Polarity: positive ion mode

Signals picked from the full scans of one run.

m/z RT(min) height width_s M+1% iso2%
273.097 12.66 5.0e5 25 - -
303.680 12.66 4.6e5 16 - -
470.212 12.66 4.4e5 16 55 -
202.455 12.66 3.7e5 16 - -
303.674 12.66 2.9e5 13 - -
254.102 12.66 2.6e5 13 - -
227.983 12.72 1.2e6 16 - -
532.682 12.72 7.9e5 13 - -
427.169 12.72 6.9e5 13 - -
518.206 12.72 6.8e5 19 - -
469.726 12.72 4.9e5 13 - -
496.196 12.72 2.8e5 19 - -
224.185 12.77 1.1e6 13 - -
607.352 12.77 4.6e5 19 - -
169.977 12.82 1.0e6 19 - -
486.212 12.82 5.9e5 22 - -
217.003 12.82 4.7e5 13 - -
344.093 12.82 4.1e5 69 - -
184.961 12.82 3.4e5 57 - -
445.295 12.82 3.3e5 19 - -
261.017 12.87 5.0e5 28 - -
158.961 12.87 4.3e5 32 - -
304.891 12.87 4.3e5 76 - -
238.201 12.87 4.0e5 16 - -
309.937 12.87 4.0e5 16 - -
113.992 12.87 3.0e5 79 - -
199.029 12.93 9.3e5 9 - -
312.970 12.93 8.9e5 22 - -
245.115 12.93 5.3e5 25 - -
303.884 12.93 5.1e5 19 - -
214.003 12.93 4.9e5 16 - -
225.987 12.93 4.6e5 69 - -
487.088 12.93 4.2e5 16 - -
331.885 12.93 4.1e5 32 - -
234.034 12.93 3.9e5 22 - -
158.003 12.93 3.8e5 38 - -
207.985 12.93 3.7e5 38 - -
245.993 12.93 3.0e5 72 - -
173.030 12.93 2.4e5 47 - -
306.076 12.98 7.7e5 22 - -
184.985 12.98 6.7e5 28 - -
539.775 12.98 5.4e5 16 - -
225.987 12.98 5.2e5 22 - -
238.201 12.98 4.8e5 19 - -
266.244 12.98 4.7e5 50 - -
226.012 12.98 3.3e5 76 - -
234.943 12.98 2.8e5 57 - -
103.580 12.98 2.0e5 13 - -
114.570 12.98 1.9e5 13 - -
114.571 12.98 1.8e5 13 - -
386.040 13.03 4.8e5 13 - -
154.990 13.03 4.4e5 50 - -
217.003 13.03 4.4e5 25 - -
223.988 13.03 4.1e5 44 - -
273.167 13.03 3.9e5 28 - -
301.162 13.03 3.7e5 28 - -
207.158 13.09 1.0e6 25 - -
199.029 13.09 9.4e5 16 - -
260.020 13.09 2.0e5 22 - -
476.691 13.14 4.2e5 13 - -
443.279 13.19 6.1e5 16 - -
235.980 13.19 2.9e5 72 - -
263.012 13.19 2.7e5 22 - -
113.964 13.19 1.6e5 35 - -
201.983 13.24 2.1e5 54 - -
141.958 13.24 2.0e5 72 - -
191.978 13.24 2.0e5 35 - -
486.704 13.30 1.1e6 9 - -
145.437 13.30 1.1e6 13 - -
438.218 13.30 3.5e5 76 - -
279.159 13.30 2.5e5 50 - -
201.976 13.30 2.2e5 72 - -
180.990 13.30 1.5e5 13 - -
312.970 13.35 1.3e6 32 - -
304.014 13.35 1.1e6 19 - -
339.019 13.35 1.1e6 19 - -
329.194 13.35 9.3e5 9 - -
184.986 13.35 8.3e5 32 - -
330.981 13.35 5.4e5 22 - -
266.011 13.35 4.5e5 22 - -
204.967 13.35 4.5e5 32 - -
223.988 13.35 4.0e5 57 - -
314.916 13.35 3.8e5 28 - -
158.961 13.35 3.5e5 41 - -
260.992 13.35 3.4e5 35 - -
280.998 13.35 3.2e5 16 - -
230.982 13.35 2.6e5 69 - -
447.347 13.40 1.3e6 28 - -
282.910 13.40 7.8e5 13 - -
234.034 13.40 5.9e5 28 - -
391.284 13.40 4.3e5 63 - -
184.961 13.40 3.7e5 44 - -
234.943 13.40 3.0e5 22 - -
196.017 13.40 2.5e5 16 - -
379.915 13.40 2.3e5 22 - -
433.331 13.40 2.3e5 44 - -
249.970 13.40 2.1e5 41 - -
118.469 13.40 1.7e5 44 - -
156.990 13.40 1.6e5 16 - -
169.977 13.45 1.1e6 35 - -
273.167 13.45 4.6e5 41 - -
189.980 13.45 4.2e5 54 - -
304.932 13.45 3.9e5 54 - -
397.191 13.45 2.7e5 63 - -
271.964 13.45 2.4e5 76 - -
200.996 13.45 2.1e5 72 - -
331.029 13.45 1.9e5 25 - -
234.947 13.45 1.7e5 16 - -
597.714 13.51 8.5e5 13 - -
145.437 13.51 8.3e5 19 - -
485.202 13.51 6.2e5 16 - -
225.987 13.51 4.9e5 44 - -
251.185 13.51 2.3e5 47 - -
139.988 13.51 2.3e5 66 - -
181.996 13.51 2.0e5 19 - -
593.368 13.56 8.6e5 16 - -
566.229 13.56 6.6e5 13 - -
217.003 13.56 4.6e5 25 - -
204.967 13.56 3.9e5 32 - -
375.235 13.56 3.8e5 19 - -
172.977 13.56 2.1e5 69 - -
224.012 13.56 1.9e5 32 - -
477.699 13.61 1.0e6 9 44 -
525.693 13.61 6.8e5 13 - -
145.437 13.66 1.2e6 32 - -
199.997 13.66 2.7e5 41 - -
497.182 13.72 9.8e5 9 - -
169.977 13.72 4.8e5 13 - -
229.141 13.72 3.8e5 25 - -
485.704 13.72 2.9e5 22 - -
755.421 13.77 8.1e5 22 - -
451.745 13.77 3.8e5 25 - -
145.438 13.77 3.1e5 44 - -
186.981 13.82 4.2e5 50 - -
286.881 13.82 2.9e5 76 - -
172.977 13.82 2.8e5 41 - -
327.947 13.82 2.4e5 69 - -
156.990 13.82 1.7e5 19 - -
576.250 13.87 1.0e6 13 - -
228.986 13.87 4.9e5 22 - -
597.400 13.87 3.6e5 13 - -
173.030 13.87 3.3e5 54 - -
196.017 13.87 3.1e5 35 - -
232.980 13.87 1.9e5 35 - -
186.956 13.93 1.0e6 35 22 -
419.087 13.93 9.0e5 19 - -
254.949 13.93 6.1e5 25 - -
673.767 13.93 5.6e5 13 - -
439.181 13.93 5.1e5 22 - -
154.990 13.93 3.5e5 35 - -
405.009 13.93 2.6e5 13 - -
568.739 13.93 2.5e5 13 - -
301.162 13.93 2.4e5 22 - -
262.987 13.98 9.3e5 16 - -
184.986 13.98 7.2e5 19 - -
217.003 13.98 4.8e5 16 - -
207.985 13.98 4.8e5 57 - -
257.968 13.98 3.5e5 76 - -
276.580 13.98 3.5e5 16 - -
158.003 13.98 3.2e5 47 - -
237.938 13.98 3.2e5 76 - -
224.012 13.98 3.1e5 16 - -
293.034 13.98 2.5e5 44 - -
186.058 13.98 2.1e5 76 - -
199.029 14.03 1.1e6 16 - -
282.910 14.03 7.4e5 35 - -
232.967 14.03 2.7e5 76 - -
195.993 14.03 2.3e5 19 - -
627.760 14.08 1.1e6 16 - -
624.764 14.14 8.5e5 16 - -
309.118 14.14 7.8e5 32 - -
369.722 14.14 3.2e5 25 - -
454.113 14.14 2.8e5 22 - -
498.264 14.19 6.2e5 16 48 -
516.274 14.24 4.8e5 19 - -
489.259 14.24 4.4e5 28 - -
647.780 14.29 9.7e5 22 - -
589.304 14.29 6.5e5 28 - -
416.230 14.29 6.1e5 13 84 -
257.102 14.29 6.0e5 19 - -
600.293 14.29 4.7e5 13 - -
626.770 14.29 4.4e5 32 - -
616.264 14.35 1.2e6 32 - -
624.285 14.35 9.6e5 38 - -
571.293 14.35 3.4e5 16 - -
566.745 14.40 7.8e5 9 - -
637.267 14.40 6.2e5 28 - -
614.761 14.40 2.8e5 16 - -
273.097 14.40 2.4e5 47 - -
741.434 14.45 6.6e5 35 - -
665.722 14.45 6.2e5 19 - -
649.778 14.45 5.2e5 22 - -
677.280 14.45 4.2e5 22 - -
545.232 14.45 4.0e5 25 - -
577.373 14.50 9.2e5 28 - -
469.701 14.50 6.6e5 16 - -
611.286 14.50 6.1e5 35 64 -
551.230 14.50 6.1e5 22 - -
609.294 14.50 5.0e5 25 - -
619.761 14.50 4.8e5 32 - -
665.218 14.50 3.8e5 32 - -
236.938 14.56 1.0e6 32 - -
624.787 14.56 5.3e5 32 - -
542.730 14.56 5.3e5 16 - -
199.029 14.56 4.9e5 22 - -
598.820 14.56 4.4e5 38 - -
207.985 14.56 2.0e5 35 - -
315.178 14.61 1.1e6 16 - -
516.083 14.61 9.8e5 9 - -
277.965 14.61 6.1e5 19 - -
310.222 14.61 5.0e5 13 - -
616.766 14.66 6.1e5 41 63 -
214.003 14.66 5.3e5 16 - -
184.985 14.66 4.7e5 22 - -
158.961 14.66 3.2e5 79 - -
189.980 14.66 2.5e5 19 - -
200.996 14.66 2.4e5 44 - -
230.982 14.66 2.1e5 32 - -
186.981 14.66 1.4e5 16 - -
204.966 14.71 4.7e5 63 - -
154.990 14.71 4.1e5 22 - -
201.976 14.71 3.4e5 25 - -
191.978 14.71 3.1e5 38 - -
187.959 14.71 3.0e5 13 - -
245.993 14.71 2.6e5 16 - -
196.017 14.71 2.5e5 19 - -
271.964 14.71 2.4e5 32 - -
195.993 14.71 2.0e5 16 - -
389.251 14.77 1.1e6 16 - -
432.677 14.77 9.5e5 9 - -
384.295 14.77 8.6e5 16 - -
173.030 14.77 2.8e5 35 - -
237.939 14.77 2.0e5 47 - -
530.089 14.82 8.8e5 9 - -
282.910 14.82 8.8e5 35 - -
367.269 14.82 6.2e5 16 - -
314.916 14.82 3.3e5 22 - -
172.976 14.82 3.1e5 50 - -
223.988 14.82 3.1e5 19 - -
207.159 14.82 3.1e5 38 - -
234.943 14.82 2.6e5 44 - -
145.437 14.82 2.4e5 32 - -
249.970 14.82 2.2e5 19 - -
263.991 14.82 1.8e5 35 - -
623.757 14.87 8.6e5 13 95 -
214.003 14.87 7.6e5 13 - -
186.981 14.87 4.2e5 22 - -
229.141 14.87 4.1e5 25 - -
200.164 14.87 3.2e5 16 - -
199.975 14.87 2.7e5 19 - -
158.002 14.87 2.5e5 98 - -
211.004 14.87 2.4e5 22 - -
234.034 14.87 2.2e5 22 - -
156.990 14.87 1.7e5 69 - -
254.949 14.92 1.2e6 28 - -
186.956 14.92 1.1e6 38 - -
189.980 14.92 4.5e5 28 - -
225.987 14.92 4.3e5 38 - -
226.012 14.92 4.1e5 28 - -
195.993 14.92 3.7e5 32 - -
224.012 14.92 2.8e5 50 - -
173.030 14.92 2.7e5 57 - -
158.961 14.92 2.2e5 47 - -
184.985 14.98 7.9e5 25 - -
158.961 14.98 5.5e5 32 - -
302.140 14.98 4.2e5 25 - -
158.003 14.98 4.0e5 110 - -
245.993 14.98 3.3e5 28 - -
275.978 14.98 1.9e5 25 - -
262.987 15.03 1.2e6 44 - -
266.244 15.03 7.4e5 25 - -
154.990 15.03 5.4e5 47 - -
217.003 15.03 5.3e5 25 - -
237.938 15.03 3.8e5 82 - -
224.186 15.03 3.8e5 22 - -
172.977 15.03 3.7e5 66 - -
344.093 15.03 3.6e5 47 - -
184.961 15.03 3.4e5 47 - -
196.017 15.03 3.3e5 22 - -
207.985 15.08 6.4e5 47 - -
259.016 15.08 4.6e5 35 - -
273.167 15.08 4.2e5 35 - -
199.996 15.08 3.6e5 28 - -
199.975 15.08 3.5e5 25 - -
284.911 15.08 2.9e5 47 - -
251.185 15.08 2.6e5 60 - -
238.935 15.08 2.4e5 28 - -
207.159 15.13 5.1e5 47 - -
304.932 15.13 4.7e5 44 - -
201.976 15.13 3.5e5 28 - -
257.034 15.13 3.1e5 35 - -
181.014 15.13 2.3e5 110 - -
237.185 15.13 2.0e5 13 - -
217.003 15.19 6.8e5 60 - -
228.986 15.19 6.6e5 50 - -
304.891 15.19 5.1e5 44 - -
223.988 15.19 4.4e5 25 - -
186.981 15.19 4.0e5 25 - -
232.967 15.19 3.6e5 47 - -
209.981 15.19 1.9e5 28 - -
266.244 15.24 8.3e5 41 - -
391.284 15.24 6.8e5 47 - -
228.985 15.24 3.1e5 54 - -
141.958 15.24 3.1e5 41 - -
283.910 15.24 2.3e5 35 - -
183.988 15.24 2.2e5 44 - -
181.988 15.24 1.5e5 32 - -
188.978 15.24 1.5e5 19 - -
145.436 15.29 1.1e6 22 - -
264.933 15.29 5.4e5 101 - -
331.885 15.29 4.8e5 35 - -
235.028 15.29 4.7e5 35 - -
229.141 15.29 4.3e5 41 - -
234.943 15.29 3.6e5 47 - -
172.977 15.29 3.5e5 60 - -
235.980 15.29 3.1e5 50 - -
393.220 15.29 2.8e5 60 - -
382.869 15.29 2.6e5 22 - -
311.886 15.29 2.2e5 41 - -
211.004 15.29 2.0e5 16 - -
171.993 15.29 1.9e5 22 - -
331.209 15.29 1.9e5 28 - -
191.978 15.29 1.8e5 13 - -
228.007 15.29 1.8e5 54 - -
167.982 15.29 1.6e5 32 - -
113.964 15.29 1.6e5 38 - -
225.987 15.34 7.8e5 25 - -
182.985 15.34 6.8e5 66 - -
226.012 15.34 4.2e5 25 - -
286.921 15.34 3.7e5 88 - -
184.961 15.34 3.6e5 57 - -
283.263 15.34 2.7e5 32 - -
199.996 15.34 2.5e5 41 - -
191.001 15.34 2.1e5 25 - -
200.991 15.34 2.1e5 63 - -
282.910 15.40 1.1e6 25 - -
207.985 15.40 8.9e5 44 - -
303.884 15.40 8.4e5 63 - -
195.065 15.40 6.2e5 13 - -
257.968 15.40 5.0e5 72 - -
259.016 15.40 3.8e5 38 - -
271.964 15.40 3.8e5 54 - -
284.911 15.40 3.5e5 25 - -
201.983 15.40 3.3e5 72 - -
292.084 15.40 3.2e5 19 - -
306.892 15.40 2.2e5 22 - -
262.987 15.45 1.0e6 22 - -
145.437 15.45 1.0e6 28 - -
521.093 15.45 9.4e5 16 - -
154.990 15.45 5.2e5 41 - -
201.976 15.45 5.1e5 32 - -
245.993 15.45 4.2e5 38 - -
158.961 15.45 3.7e5 50 - -
225.996 15.45 2.7e5 60 - -
215.125 15.45 2.3e5 44 - -
241.884 15.45 1.9e5 13 - -
145.437 15.50 1.1e6 22 - -
309.937 15.50 6.4e5 79 - -
186.981 15.50 5.7e5 44 - -
113.992 15.50 3.8e5 60 - -
200.996 15.50 3.7e5 35 - -
196.017 15.50 3.5e5 22 - -
275.970 15.50 2.5e5 32 - -
286.906 15.50 1.9e5 38 - -
301.888 15.50 1.8e5 35 - -
184.485 15.50 1.6e5 38 - -
184.985 15.55 1.0e6 41 - -
189.980 15.55 5.1e5 38 - -
158.961 15.55 3.7e5 16 - -
211.004 15.55 3.3e5 19 - -
270.065 15.55 3.0e5 19 - -
163.039 15.55 2.2e5 16 - -
191.978 15.55 2.1e5 19 - -
235.028 15.61 1.1e6 19 - -
204.967 15.61 8.4e5 54 - -
214.004 15.61 8.3e5 57 - -
195.993 15.61 3.4e5 95 - -
217.047 15.66 1.2e6 13 - -
223.988 15.66 4.9e5 32 - -
273.167 15.66 4.3e5 41 - -
275.020 15.66 3.8e5 38 - -
339.988 15.71 6.3e5 19 - -
305.950 15.71 4.0e5 28 - -
191.163 15.71 2.1e5 28 - -
180.990 15.71 1.8e5 32 - -
195.065 15.76 1.2e6 22 - -
200.032 15.76 1.8e5 19 - -
245.993 15.82 3.9e5 13 - -
258.966 15.82 2.0e5 22 - -
202.509 15.82 1.7e5 19 - -
204.967 15.87 7.7e5 19 - -
191.164 15.87 6.7e5 16 - -
158.961 15.87 3.8e5 28 - -
195.993 15.87 3.3e5 25 - -
213.145 15.87 3.1e5 22 - -
211.004 15.87 2.5e5 16 - -
187.957 15.87 2.5e5 233 - -
223.988 15.92 4.1e5 13 - -
224.012 15.92 3.6e5 57 - -
208.190 15.92 2.5e5 13 - -
